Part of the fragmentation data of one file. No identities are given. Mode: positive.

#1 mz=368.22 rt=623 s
203.094 | 13
205.211 | 20
255.124 | 10
277.250 | 15
278.068 | 16
307.194 | 21
308.150 | 15
322.249 | 11
323.364 | 10
332.177 | 10
349.206 | 100
350.201 | 63
351.209 | 20
358.972 | 18

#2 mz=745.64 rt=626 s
421.295 | 32
583.424 | 24
584.422 | 29
598.333 | 31
613.549 | 32
629.435 | 22
671.337 | 30
673.367 | 24
698.999 | 23
710.439 | 27
726.381 | 100
727.357 | 93
728.334 | 86
729.409 | 40

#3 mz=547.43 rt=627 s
366.259 | 17
367.261 | 25
383.162 | 13
399.295 | 13
400.281 | 20
431.403 | 11
457.262 | 16
503.549 | 16
512.334 | 14
528.329 | 65
529.290 | 100
530.269 | 65
537.489 | 52
538.547 | 21

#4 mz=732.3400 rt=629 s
509.204 | 26
569.122 | 46
570.252 | 26
571.222 | 24
616.272 | 20
671.285 | 57
672.588 | 33
673.387 | 35
688.392 | 25
689.461 | 24
696.409 | 23
713.302 | 100
714.562 | 95
715.436 | 81

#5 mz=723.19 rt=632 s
381.282 | 18
516.188 | 19
560.449 | 19
561.187 | 19
593.177 | 18
594.243 | 21
621.218 | 30
635.509 | 16
662.049 | 17
680.354 | 29
704.292 | 55
705.256 | 61
706.261 | 100
707.435 | 17

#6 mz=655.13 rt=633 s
509.400 | 19
510.230 | 42
526.473 | 14
527.238 | 39
543.309 | 26
565.218 | 13
596.352 | 17
601.009 | 25
611.394 | 24
636.272 | 100
637.327 | 79
638.376 | 24
645.095 | 29
646.011 | 16

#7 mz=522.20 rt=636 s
179.069 | 38
359.183 | 16
406.344 | 12
407.293 | 15
432.246 | 12
477.310 | 15
478.235 | 23
485.349 | 14
486.444 | 15
503.321 | 100
504.314 | 84
505.267 | 27
511.787 | 17
513.398 | 19

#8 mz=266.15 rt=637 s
122.082 | 25
144.109 | 27
166.175 | 20
175.069 | 14
208.251 | 9
219.017 | 10
220.081 | 9
221.124 | 12
230.152 | 15
247.119 | 33
248.111 | 100
249.142 | 20
256.155 | 9
256.956 | 21

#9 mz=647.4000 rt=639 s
305.067 | 20
484.385 | 17
505.431 | 27
527.254 | 37
528.171 | 24
532.468 | 16
533.326 | 17
557.257 | 18
602.345 | 32
628.288 | 92
629.311 | 100
630.375 | 55
637.228 | 25
638.068 | 20

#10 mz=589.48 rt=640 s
345.241 | 39
417.163 | 26
417.919 | 22
426.339 | 53
427.256 | 22
498.403 | 29
507.229 | 54
507.937 | 40
553.222 | 21
558.392 | 23
570.360 | 84
571.347 | 100
572.470 | 47
580.074 | 35

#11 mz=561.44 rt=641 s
398.221 | 18
400.289 | 11
428.175 | 13
432.236 | 12
446.352 | 22
447.295 | 14
471.247 | 12
515.289 | 10
516.283 | 13
517.283 | 10
542.322 | 85
543.387 | 100
544.315 | 22
551.592 | 21

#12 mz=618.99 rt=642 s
438.314 | 10
456.322 | 15
472.214 | 9
503.523 | 11
558.257 | 10
559.311 | 16
574.235 | 14
582.286 | 13
583.286 | 11
600.289 | 100
601.323 | 42
602.405 | 14
606.434 | 13
608.862 | 12

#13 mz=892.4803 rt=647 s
464.304 | 12
509.208 | 13
569.405 | 21
592.362 | 12
609.327 | 100
610.400 | 22
618.547 | 13
731.370 | 23
833.394 | 16
848.279 | 16
873.429 | 43
874.499 | 44
875.511 | 49
876.479 | 23

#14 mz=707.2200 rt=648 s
365.184 | 69
544.310 | 23
545.373 | 15
592.378 | 15
662.278 | 15
663.381 | 22
670.437 | 15
671.433 | 16
687.623 | 61
688.553 | 100
689.392 | 70
690.356 | 20
696.704 | 25
697.703 | 23

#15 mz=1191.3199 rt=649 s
705.191 | 8
848.957 | 4
867.254 | 23
868.285 | 7
1011.249 | 21
1012.269 | 5
1029.302 | 44
1030.263 | 15
1071.347 | 9
1072.347 | 4
1131.327 | 100
1132.428 | 34
1172.451 | 5
1173.374 | 7

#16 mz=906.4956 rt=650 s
412.299 | 8
464.333 | 11
481.266 | 16
592.285 | 13
609.356 | 100
610.353 | 38
611.403 | 5
632.398 | 13
633.464 | 6
870.481 | 6
871.522 | 7
888.519 | 28
889.503 | 44
890.471 | 27

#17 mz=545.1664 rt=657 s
206.175 | 17
365.213 | 81
383.215 | 24
432.292 | 17
484.341 | 19
500.316 | 27
501.319 | 21
508.348 | 20
509.216 | 21
526.302 | 99
527.323 | 100
528.272 | 40
535.060 | 44
536.175 | 24

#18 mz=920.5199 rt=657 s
481.396 | 14
609.323 | 16
623.253 | 35
746.589 | 17
774.386 | 26
792.469 | 70
874.867 | 14
875.578 | 62
876.516 | 61
900.770 | 19
901.688 | 72
902.545 | 79
903.544 | 100
904.600 | 19

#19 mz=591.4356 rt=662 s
249.165 | 17
429.369 | 21
476.355 | 15
477.368 | 19
501.376 | 15
544.723 | 17
546.027 | 19
547.171 | 18
555.027 | 16
572.360 | 79
573.329 | 100
574.369 | 36
581.651 | 35
582.489 | 20

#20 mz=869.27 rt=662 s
527.225 | 26
705.321 | 33
706.324 | 48
707.332 | 34
739.420 | 15
808.329 | 89
809.419 | 54
825.478 | 16
833.896 | 25
839.445 | 15
849.792 | 31
850.490 | 100
851.359 | 28
853.854 | 20

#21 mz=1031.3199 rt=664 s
705.368 | 7
706.335 | 11
707.249 | 10
850.396 | 10
867.279 | 14
868.245 | 56
869.248 | 21
910.250 | 9
969.267 | 10
970.329 | 100
971.334 | 43
972.375 | 11
1012.260 | 20
1013.302 | 12

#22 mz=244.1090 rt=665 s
129.165 | 46
133.127 | 11
147.166 | 18
157.182 | 6
171.078 | 8
175.219 | 9
187.208 | 8
199.234 | 27
201.235 | 10
209.188 | 6
227.129 | 56
228.144 | 100
229.210 | 69
239.924 | 7

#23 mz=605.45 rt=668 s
434.188 | 19
443.314 | 15
477.220 | 14
515.117 | 23
528.194 | 14
560.379 | 14
561.297 | 19
568.336 | 19
569.339 | 20
586.379 | 100
587.317 | 99
588.263 | 48
595.555 | 28
596.279 | 15

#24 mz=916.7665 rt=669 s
591.237 | 21
645.340 | 24
673.421 | 15
741.519 | 17
769.393 | 24
787.453 | 53
788.556 | 25
853.461 | 19
870.517 | 45
871.499 | 81
872.499 | 28
897.533 | 87
898.491 | 100
899.471 | 44

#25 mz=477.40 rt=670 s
278.191 | 16
305.293 | 21
329.236 | 11
361.260 | 12
365.255 | 74
387.193 | 30
432.259 | 13
433.271 | 16
440.306 | 14
441.290 | 16
458.238 | 100
459.234 | 89
460.187 | 32
468.459 | 24

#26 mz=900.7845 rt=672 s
533.434 | 30
645.517 | 54
655.421 | 26
689.472 | 29
726.527 | 32
735.392 | 24
808.447 | 34
854.361 | 27
855.470 | 69
879.490 | 100
880.456 | 60
881.496 | 69
882.868 | 30
883.492 | 44

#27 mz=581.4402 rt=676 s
417.220 | 16
448.345 | 18
451.287 | 14
463.259 | 13
489.232 | 16
490.146 | 16
534.317 | 18
535.350 | 13
542.243 | 16
543.285 | 14
560.390 | 69
561.360 | 100
562.366 | 53
569.993 | 26

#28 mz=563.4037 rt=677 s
281.301 | 9
400.339 | 24
401.234 | 10
447.182 | 14
448.256 | 11
473.023 | 11
502.008 | 17
518.285 | 17
526.356 | 11
544.251 | 100
545.281 | 69
546.330 | 32
553.163 | 19
553.872 | 14

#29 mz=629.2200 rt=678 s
223.067 | 9
295.356 | 5
304.136 | 11
354.194 | 28
354.840 | 10
390.284 | 11
426.299 | 100
427.210 | 6
557.206 | 7
584.359 | 5
610.382 | 18
611.339 | 19
612.289 | 8
620.413 | 10

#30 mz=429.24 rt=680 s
203.164 | 30
265.144 | 14
266.245 | 35
296.211 | 23
301.257 | 15
338.191 | 15
339.252 | 28
383.280 | 14
384.260 | 15
393.257 | 18
410.227 | 100
411.249 | 92
412.269 | 38
418.696 | 17

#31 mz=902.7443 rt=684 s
631.502 | 39
645.433 | 64
646.510 | 31
659.276 | 56
673.555 | 33
755.460 | 38
773.466 | 33
857.554 | 52
858.504 | 34
859.495 | 27
883.469 | 100
884.428 | 97
885.449 | 31
886.277 | 23

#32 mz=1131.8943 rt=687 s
714.227 | 19
808.785 | 19
851.531 | 22
933.190 | 28
969.674 | 23
1013.297 | 19
1014.680 | 29
1015.391 | 61
1058.197 | 17
1088.558 | 29
1105.242 | 18
1114.436 | 56
1115.553 | 100
1116.490 | 19

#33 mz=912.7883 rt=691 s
669.326 | 39
764.359 | 37
765.662 | 29
768.530 | 40
786.453 | 35
851.397 | 29
867.657 | 29
869.554 | 93
870.550 | 57
893.439 | 91
894.412 | 100
895.364 | 36
896.562 | 65
897.644 | 71

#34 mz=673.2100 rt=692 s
359.258 | 20
509.109 | 18
510.255 | 36
511.139 | 14
544.346 | 17
615.345 | 17
628.373 | 53
629.405 | 38
630.340 | 15
636.309 | 13
654.345 | 100
655.378 | 80
656.460 | 27
663.664 | 16

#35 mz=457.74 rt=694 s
229.214 | 10
245.187 | 34
316.295 | 22
343.299 | 11
381.282 | 14
398.348 | 30
421.278 | 11
435.223 | 24
436.017 | 38
438.286 | 72
439.311 | 93
440.332 | 54
448.682 | 50
449.457 | 100

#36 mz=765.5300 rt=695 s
621.759 | 22
638.436 | 20
667.545 | 22
674.634 | 29
675.407 | 28
689.451 | 28
690.347 | 25
700.201 | 26
706.456 | 22
720.476 | 35
728.206 | 34
746.401 | 94
747.395 | 55
748.270 | 100

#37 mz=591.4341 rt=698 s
430.202 | 13
431.283 | 13
464.315 | 14
479.195 | 12
502.251 | 11
509.196 | 12
548.208 | 17
549.321 | 21
557.382 | 12
574.282 | 69
575.225 | 100
576.333 | 29
583.214 | 19
584.056 | 31

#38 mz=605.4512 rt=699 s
435.189 | 18
444.377 | 22
445.273 | 15
477.231 | 21
478.384 | 21
516.436 | 21
562.355 | 31
563.457 | 17
570.383 | 17
588.356 | 100
589.311 | 95
590.332 | 31
597.260 | 20
597.884 | 25

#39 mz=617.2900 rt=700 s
527.246 | 7
543.223 | 10
546.495 | 8
557.211 | 100
558.223 | 38
559.319 | 9
572.349 | 8
573.355 | 12
598.261 | 38
599.297 | 39
600.312 | 18
605.546 | 13
606.721 | 7
608.089 | 8

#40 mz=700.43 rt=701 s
527.277 | 35
543.220 | 20
641.413 | 23
642.598 | 42
643.402 | 80
655.340 | 22
656.406 | 71
657.330 | 64
681.395 | 91
682.425 | 100
683.410 | 69
684.423 | 51
690.112 | 37
691.101 | 21

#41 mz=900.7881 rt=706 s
626.312 | 14
631.419 | 32
645.395 | 100
657.494 | 52
726.009 | 15
737.265 | 14
772.366 | 22
837.475 | 16
838.501 | 21
855.512 | 49
856.570 | 53
881.427 | 53
882.526 | 93
883.537 | 41

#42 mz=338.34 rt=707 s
123.129 | 3
198.222 | 5
219.274 | 3
226.244 | 8
240.268 | 5
247.302 | 3
254.265 | 6
282.321 | 5
303.330 | 68
304.376 | 18
320.256 | 8
321.348 | 100
322.331 | 24
330.386 | 3

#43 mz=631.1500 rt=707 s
288.058 | 11
354.075 | 11
354.849 | 15
426.483 | 100
427.281 | 23
499.330 | 9
586.227 | 11
587.425 | 10
595.413 | 9
612.380 | 33
613.418 | 47
614.362 | 13
621.037 | 17
622.090 | 16

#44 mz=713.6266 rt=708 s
372.171 | 18
438.212 | 20
527.268 | 40
599.303 | 20
657.456 | 44
658.427 | 21
670.278 | 38
671.363 | 63
672.301 | 27
679.448 | 18
696.334 | 71
697.367 | 100
698.474 | 47
705.157 | 24

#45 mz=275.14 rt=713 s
129.170 | 14
157.116 | 20
158.164 | 11
199.084 | 11
214.183 | 16
215.208 | 14
228.125 | 16
229.220 | 18
238.152 | 20
239.203 | 19
256.140 | 100
257.152 | 86
258.140 | 27
266.159 | 11

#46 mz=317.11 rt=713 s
196.190 | 61
203.195 | 18
217.253 | 23
254.216 | 16
271.197 | 16
272.218 | 45
280.059 | 21
281.130 | 20
282.199 | 22
298.215 | 100
299.283 | 79
300.332 | 43
306.984 | 16
307.975 | 29

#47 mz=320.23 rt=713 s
204.076 | 72
205.233 | 12
229.146 | 23
230.083 | 21
231.117 | 13
260.235 | 11
261.155 | 40
262.219 | 10
273.088 | 11
274.264 | 25
275.258 | 15
301.123 | 100
302.172 | 68
303.107 | 46

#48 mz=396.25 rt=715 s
234.215 | 19
284.217 | 20
298.160 | 17
305.086 | 23
306.199 | 20
307.232 | 18
350.327 | 17
351.344 | 25
377.261 | 61
378.253 | 90
379.204 | 100
380.165 | 21
387.121 | 43
387.953 | 30

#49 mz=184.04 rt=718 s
113.102 | 2
127.160 | 2
137.148 | 8
138.153 | 8
140.150 | 11
142.061 | 9
143.074 | 3
155.147 | 11
156.169 | 12
160.171 | 3
160.858 | 2
165.167 | 50
166.090 | 100
167.180 | 20

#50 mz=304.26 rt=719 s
175.149 | 19
213.121 | 9
240.223 | 8
244.172 | 11
245.167 | 40
246.200 | 7
257.159 | 11
259.227 | 8
260.214 | 9
262.261 | 8
285.170 | 100
286.220 | 54
287.160 | 50
288.209 | 11

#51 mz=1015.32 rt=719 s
509.207 | 34
510.293 | 18
527.286 | 24
671.294 | 49
672.308 | 27
689.314 | 71
690.310 | 47
833.375 | 45
834.350 | 41
851.325 | 71
852.328 | 74
953.309 | 93
954.367 | 100
955.369 | 26

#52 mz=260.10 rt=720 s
84.121 | 20
127.162 | 11
129.093 | 96
158.114 | 6
169.211 | 5
171.081 | 10
197.238 | 10
199.241 | 7
213.129 | 49
214.225 | 19
223.090 | 11
224.122 | 9
242.164 | 100
243.195 | 79

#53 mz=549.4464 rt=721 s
205.993 | 17
298.370 | 15
386.215 | 14
419.334 | 14
429.255 | 15
459.144 | 17
475.468 | 14
504.324 | 15
513.307 | 19
530.279 | 81
531.302 | 100
532.319 | 37
539.133 | 32
540.113 | 35

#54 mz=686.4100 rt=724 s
527.298 | 21
570.514 | 19
621.205 | 26
627.481 | 20
628.491 | 36
629.455 | 21
641.377 | 24
642.539 | 66
643.404 | 54
649.224 | 20
667.372 | 94
668.422 | 100
669.438 | 35
677.195 | 24

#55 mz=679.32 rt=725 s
240.127 | 18
400.249 | 100
507.406 | 69
516.437 | 18
523.549 | 20
527.136 | 32
529.342 | 32
537.553 | 21
547.356 | 92
660.344 | 51
661.297 | 65
662.277 | 70
668.770 | 16
669.699 | 22

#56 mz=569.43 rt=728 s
226.125 | 12
407.135 | 16
439.463 | 12
453.227 | 15
509.243 | 27
510.415 | 12
523.118 | 16
524.226 | 20
525.108 | 13
539.350 | 11
550.328 | 100
551.270 | 59
552.291 | 15
559.237 | 25

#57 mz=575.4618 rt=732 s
346.281 | 25
412.333 | 15
413.415 | 16
428.304 | 15
446.276 | 15
460.265 | 19
528.221 | 17
529.100 | 21
530.268 | 21
531.314 | 20
556.287 | 80
557.319 | 100
558.334 | 48
565.656 | 30

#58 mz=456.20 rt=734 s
275.122 | 5
276.150 | 8
324.240 | 6
342.216 | 7
347.225 | 7
365.085 | 6
381.219 | 8
395.195 | 5
437.218 | 31
438.269 | 100
439.209 | 23
446.180 | 14
447.045 | 8
448.025 | 5

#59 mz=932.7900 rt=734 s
607.225 | 23
657.382 | 12
785.533 | 22
803.490 | 46
804.437 | 21
869.618 | 21
870.648 | 14
886.621 | 50
887.560 | 65
888.481 | 24
901.469 | 12
913.545 | 72
914.487 | 100
915.552 | 30

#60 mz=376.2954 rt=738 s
228.189 | 18
244.131 | 27
260.253 | 27
262.239 | 23
285.192 | 30
286.248 | 21
331.282 | 26
339.139 | 19
340.348 | 21
357.215 | 100
358.204 | 96
359.194 | 67
366.137 | 38
366.951 | 19

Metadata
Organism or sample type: Bacillus
MS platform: LTQ FT
Sample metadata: material: bacterial colony; method: nanoDESI LTQ FT
Title: MS/MS networking guided analysis of molecule and gene cluster families - Figure 1
Repository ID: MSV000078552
